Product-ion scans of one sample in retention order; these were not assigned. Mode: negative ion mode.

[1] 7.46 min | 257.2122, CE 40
Tall (25-100%): 257.2121. Medium (5-25%): 236.9996, 216.9930. Short (0-5%): 243.3072, 228.9914, 209.0043, 188.9980, 161.0027, 142.9930, 140.9957, 92.9952, 83.0498.

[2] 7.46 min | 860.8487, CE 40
Tall (25-100%): 300.9782. Medium (5-25%): 712.8982, 557.9815, 275.2342.

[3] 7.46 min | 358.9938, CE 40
Tall (25-100%): 342.9665, 338.9948, 318.9841, 313.1832, 300.9876, 291.1954, 291.1635, 290.9904, 222.9631, 112.9854. Medium (5-25%): 254.9888, 252.9934, 86.9858, 81.0693, 57.9352.

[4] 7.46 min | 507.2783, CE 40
Tall (25-100%): 507.2766, 96.9589. Medium (5-25%): 487.0197, 371.0061, 301.0155, 300.9799, 284.9731, 279.2342, 247.0049, 174.9569. Short (0-5%): 208.8644, 75.9170.

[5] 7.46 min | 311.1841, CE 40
Tall (25-100%): 311.1831, 243.1964, 174.9554, 146.9602. Medium (5-25%): 242.9431, 197.1905, 118.9651. Short (0-5%): 214.1880, 141.1275, 85.0647.

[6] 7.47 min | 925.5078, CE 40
Tall (25-100%): 300.9969, 217.0848, 217.0591. Medium (5-25%): 782.8050, 717.8133, 416.0367, 372.6910, 369.1521, 350.6603, 190.7805, 81.8747, 66.8943.

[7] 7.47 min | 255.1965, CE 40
Tall (25-100%): 255.2003. Medium (5-25%): 235.0020, 214.9964, 194.9887, 187.0020, 186.9412, 170.9884, 166.9933, 113.0373, 92.9953, 78.9585. Short (0-5%): 165.9488.

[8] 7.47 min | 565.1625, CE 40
Tall (25-100%): 300.9803, 292.9879, 215.9559, 215.9296, 157.0124, 112.9847, 89.0238. Medium (5-25%): 361.2011, 343.6676, 246.1949, 227.0439, 136.0842, 112.9775, 101.0669.

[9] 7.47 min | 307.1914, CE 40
Tall (25-100%): 102.9556. Medium (5-25%): 307.1898, 286.9969, 266.9899, 216.2434, 170.9435, 112.9844. Short (0-5%): 300.9792, 289.1834, 240.9926, 238.9950, 238.9334, 218.9892.

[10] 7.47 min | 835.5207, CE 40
Tall (25-100%): 215.9786. Medium (5-25%): 348.9101, 301.0049, 300.9693.

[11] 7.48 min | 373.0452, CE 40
Tall (25-100%): 373.0504, 357.0138, 327.1493, 225.0075, 213.9438, 208.9758. Medium (5-25%): 358.9944, 304.9139, 300.9802, 174.9551, 150.9896, 146.9599. Short (0-5%): 352.9879, 340.9856, 325.1358, 297.1433, 282.9969, 266.9645.

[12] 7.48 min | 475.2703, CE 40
Tall (25-100%): 475.2666, 161.0234. Medium (5-25%): 313.2433, 300.9796, 135.0452, 133.0284. Short (0-5%): 435.0080, 414.9903, 133.0195.

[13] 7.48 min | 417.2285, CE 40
Tall (25-100%): 417.2291, 213.7881. Medium (5-25%): 397.0037, 376.9900, 349.2453, 300.9972, 299.2046, 290.9891, 99.0080, 98.0004. Short (0-5%): 357.0016, 308.2618, 301.2214, 252.9891, 102.9563, 96.9594.

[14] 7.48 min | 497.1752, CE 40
Tall (25-100%): 361.1998, 301.0158, 300.9734, 293.2167, 161.0236, 157.0124, 112.9848, 89.0238. Medium (5-25%): 292.9862, 272.2334, 183.9304, 53.0659.

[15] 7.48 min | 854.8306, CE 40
Tall (25-100%): 300.9888, 215.1327, 215.1069. Medium (5-25%): 594.1750, 394.6838, 332.9625, 60.0857.

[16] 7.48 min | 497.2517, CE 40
Tall (25-100%): 497.2480, 361.2002, 300.9872, 161.0236, 157.0127, 112.9845. Medium (5-25%): 315.1961, 293.2143, 275.2058, 133.0292, 105.1303, 89.0240.

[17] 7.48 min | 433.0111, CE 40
Tall (25-100%): 372.9962, 352.9906, 309.0038, 301.0099, 300.9701, 284.9793, 228.9657, 158.8217, 152.9966, 77.9689.

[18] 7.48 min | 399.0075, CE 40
Tall (25-100%): 399.0021, 378.9894, 330.9847, 318.9843, 262.9956. Medium (5-25%): 358.9974, 313.9430, 301.0106, 300.9759, 290.9908, 252.9920, 92.9291, 78.9587.

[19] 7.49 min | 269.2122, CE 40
Tall (25-100%): 269.2119. Medium (5-25%): 251.2056, 248.9959, 228.9919. Short (0-5%): 265.2844, 251.1001, 247.0419, 240.9912, 229.0137, 225.1886, 221.0065, 209.0043, 200.9984, 178.9937, 155.1079, 154.9927, 132.9795, 116.9951.

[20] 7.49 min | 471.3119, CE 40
Tall (25-100%): 471.3130, 300.9894, 109.0656. Medium (5-25%): 450.9933, 430.9814, 427.3292, 390.9931, 382.9890, 322.0102, 317.2519, 206.8880, 195.8692.

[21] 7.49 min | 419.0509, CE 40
Tall (25-100%): 283.2640. Medium (5-25%): 378.9895, 373.0524, 366.9551, 363.0119, 357.0194, 300.9763, 152.9952, 86.9951, 75.9123, 64.9459.

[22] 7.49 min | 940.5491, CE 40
Tall (25-100%): 709.6516, 301.0063. Medium (5-25%): 892.4718, 238.2314.

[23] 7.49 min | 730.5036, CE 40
Tall (25-100%): 709.8434, 300.9886. Medium (5-25%): 687.7573, 392.1588, 332.2517, 279.2355, 124.9999, 118.1363, 51.9534.

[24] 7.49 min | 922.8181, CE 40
Tall (25-100%): 709.6248, 648.0221, 631.7382, 301.0386, 300.9772, 270.2815. Medium (5-25%): 203.0624, 141.1613, 110.8685.

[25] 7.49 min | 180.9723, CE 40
Tall (25-100%): 112.9844. Short (0-5%): 101.0231, 89.0232, 71.0126.

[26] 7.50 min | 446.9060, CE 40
Tall (25-100%): 242.9434, 174.9553, 146.9603. Medium (5-25%): 310.9303, 300.9804. Short (0-5%): 311.1878, 243.2000, 225.0113, 118.9664, 112.9856.

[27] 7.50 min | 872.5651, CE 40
Tall (25-100%): 710.0344, 527.0476, 307.9123, 301.0146, 300.9713, 280.7011, 229.2091, 112.9853, 102.9751, 82.9781. Medium (5-25%): 279.1590.

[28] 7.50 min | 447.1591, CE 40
Tall (25-100%): 242.9433, 174.9553, 146.9601. Medium (5-25%): 310.9301. Short (0-5%): 311.1849, 300.9937, 243.1958, 225.0099, 118.9649, 112.9854.

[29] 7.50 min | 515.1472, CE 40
Tall (25-100%): 242.9429, 174.9551, 146.9599. Medium (5-25%): 310.9309, 214.8534, 214.8265. Short (0-5%): 311.1886, 300.9817, 243.1996, 242.9169, 174.9305, 118.9664, 112.9854.

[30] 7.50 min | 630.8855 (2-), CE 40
Tall (25-100%): 300.9794, 215.1667, 215.1406. Medium (5-25%): 923.6556, 663.2557, 633.7065, 495.4675, 240.6629, 160.0390, 152.9945, 150.2729, 127.2180, 113.7737, 94.1425.

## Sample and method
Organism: Triticum aestivum
Instrument: Thermo Q Exactive HF-X Orbitrap
Preparation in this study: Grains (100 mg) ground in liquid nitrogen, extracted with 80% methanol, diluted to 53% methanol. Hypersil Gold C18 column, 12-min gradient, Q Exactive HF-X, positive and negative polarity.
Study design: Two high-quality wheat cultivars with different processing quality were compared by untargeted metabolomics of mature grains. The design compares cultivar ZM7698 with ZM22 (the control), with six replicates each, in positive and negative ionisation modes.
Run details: method: negative polarity, C18; extract: 80% methanol; material: grain; strain: Zhengmai 7698
Study: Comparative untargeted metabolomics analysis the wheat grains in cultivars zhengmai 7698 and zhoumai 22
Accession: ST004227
